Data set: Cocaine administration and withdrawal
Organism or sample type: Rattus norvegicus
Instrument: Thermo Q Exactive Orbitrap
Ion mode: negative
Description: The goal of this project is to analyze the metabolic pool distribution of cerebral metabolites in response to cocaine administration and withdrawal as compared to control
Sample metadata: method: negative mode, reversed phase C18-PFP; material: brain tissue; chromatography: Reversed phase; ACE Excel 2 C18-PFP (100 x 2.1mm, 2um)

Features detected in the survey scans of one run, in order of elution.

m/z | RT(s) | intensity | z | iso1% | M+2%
309.3 | 339 | 7.8e6 | 1 | 21 | 4
359.3 | 339 | 2.1e5 | 1 | 28 | 7
354.9 | 339 | 1.0e5 | 1 | 35 | -
618.4 | 339 | 4.8e4 | - | - | -
847.2 | 339 | 6.1e4 | - | - | -
478.3 | 340 | 8.3e5 | 1 | 30 | 8
363.1 | 340 | 3.2e5 | 1 | 25 | 6
295.3 | 340 | 2.1e5 | - | - | -
275.3 | 340 | 1.6e5 | 1 | 19 | 11
257.4 | 340 | 8.9e4 | 1 | 27 | -
561.6 | 340 | 5.2e4 | 1 | 37 | -
219.2 | 340 | 9.8e4 | 1 | 18 | 5
392.8 | 340 | 8.1e4 | 1 | 21 | 19
392.2 | 340 | 6.1e4 | - | - | -
568.0 | 341 | 2.6e5 | 1 | 24 | 7
297.3 | 341 | 7.8e5 | 1 | 21 | -
452.3 | 341 | 4.8e5 | 1 | 24 | 5
554.1 | 341 | 2.7e5 | 1 | 25 | 7
580.2 | 342 | 6.8e4 | 1 | 37 | -
594.0 | 343 | 7.4e4 | - | - | -
335.4 | 343 | 7.6e4 | - | - | -
561.8 | 344 | 1.0e5 | 1 | 26 | -
956.6 | 344 | 1.0e5 | - | - | -
297.3 | 344 | 7.6e5 | 1 | 24 | 8
957.1 | 344 | 6.7e5 | 1 | 45 | 10
979.4 | 344 | 8.4e4 | 1 | 59 | 19
478.3 | 345 | 4.4e6 | 1 | 28 | 5
618.1 | 345 | 3.8e5 | 1 | 32 | 11
695.4 | 346 | 3.5e5 | 1 | 50 | 12
604.1 | 346 | 2.6e5 | 1 | 32 | 11
617.4 | 346 | 8.8e4 | - | - | -
593.4 | 347 | 8.8e4 | - | - | -
664.0 | 347 | 7.0e4 | - | - | -
580.1 | 347 | 4.0e5 | 1 | 28 | 7
594.0 | 347 | 3.7e5 | 1 | 35 | 9
418.7 | 347 | 3.4e5 | 1 | 19 | -
375.1 | 347 | 2.6e5 | 1 | 12 | 6
323.4 | 347 | 9.9e4 | 1 | 33 | -
389.2 | 348 | 2.2e6 | 1 | 23 | 4
283.2 | 348 | 8.4e5 | 1 | 21 | 3
301.3 | 348 | 6.8e5 | 1 | 21 | -
315.2 | 348 | 2.3e5 | 1 | 20 | 7
407.0 | 348 | 2.2e5 | 1 | 33 | -
296.7 | 348 | 4.9e4 | - | - | -
417.4 | 348 | 5.3e4 | - | - | -
459.4 | 348 | 6.1e4 | - | - | -
394.2 | 350 | 1.6e5 | - | - | -
859.4 | 350 | 8.0e4 | - | - | -
889.2 | 350 | 6.6e4 | - | - | -
291.2 | 350 | 1.1e5 | 1 | 27 | -
349.9 | 350 | 5.8e4 | - | - | -
368.6 | 350 | 5.1e4 | - | - | -
277.3 | 350 | 1.4e6 | 1 | 22 | 4
394.7 | 350 | 7.1e5 | 1 | 16 | 6
365.2 | 350 | 5.6e5 | 1 | 23 | 5
350.9 | 350 | 4.6e5 | 1 | 13 | 5
259.2 | 350 | 4.2e5 | 1 | 19 | 3
253.3 | 350 | 1.1e5 | - | - | -
383.0 | 350 | 9.0e4 | - | - | -
273.2 | 350 | 5.1e4 | 1 | 26 | 9
384.1 | 350 | 4.8e4 | 1 | 15 | -
556.1 | 351 | 7.2e4 | 1 | 30 | -
570.1 | 351 | 4.7e4 | 1 | 48 | -
622.8 | 353 | 5.5e4 | 1 | 44 | -
311.4 | 353 | 6.1e6 | 1 | 18 | 2
357.0 | 353 | 8.1e4 | 1 | 31 | -
370.1 | 354 | 7.7e4 | - | - | -
400.9 | 354 | 4.8e4 | 1 | 25 | -
253.2 | 355 | 1.2e6 | 1 | 18 | -
370.8 | 355 | 5.2e5 | 1 | 19 | 5
326.9 | 355 | 3.8e5 | 1 | 16 | -
596.0 | 355 | 1.5e5 | 1 | 37 | 9
582.1 | 355 | 1.4e5 | 1 | 33 | 10
337.4 | 356 | 2.7e5 | 1 | 31 | 6
391.2 | 356 | 2.3e5 | - | - | -
285.3 | 356 | 1.6e5 | - | - | -
570.1 | 356 | 2.4e5 | 1 | 41 | 8
569.4 | 356 | 5.7e4 | - | - | -
570.0 | 357 | 3.1e5 | 1 | 31 | 6
556.1 | 357 | 3.1e5 | 1 | 24 | 8
309.3 | 357 | 5.4e4 | 1 | 27 | -
540.3 | 357 | 4.9e4 | 1 | 34 | -
279.3 | 357 | 4.1e5 | 1 | 18 | -
415.2 | 357 | 2.9e5 | 1 | 33 | -
367.4 | 357 | 5.6e4 | - | - | -
433.0 | 357 | 5.2e4 | 1 | 27 | -
480.4 | 358 | 3.9e5 | 1 | 36 | 7
396.9 | 358 | 1.8e5 | - | - | -
352.9 | 358 | 1.4e5 | 1 | 20 | -
965.3 | 358 | 1.1e5 | 1 | 48 | -
303.3 | 359 | 2.1e6 | 1 | 22 | 3
285.3 | 359 | 1.6e6 | 1 | 22 | 3
377.0 | 359 | 8.2e5 | 1 | 24 | 4
408.9 | 359 | 4.1e5 | 1 | 31 | 5
419.6 | 359 | 1.8e5 | - | - | -
376.3 | 359 | 1.1e5 | - | - | -
859.3 | 359 | 7.4e4 | - | - | -
394.6 | 359 | 6.0e4 | - | - | -
754.8 | 359 | 4.8e4 | - | - | -
391.2 | 360 | 2.2e6 | 1 | 28 | 4
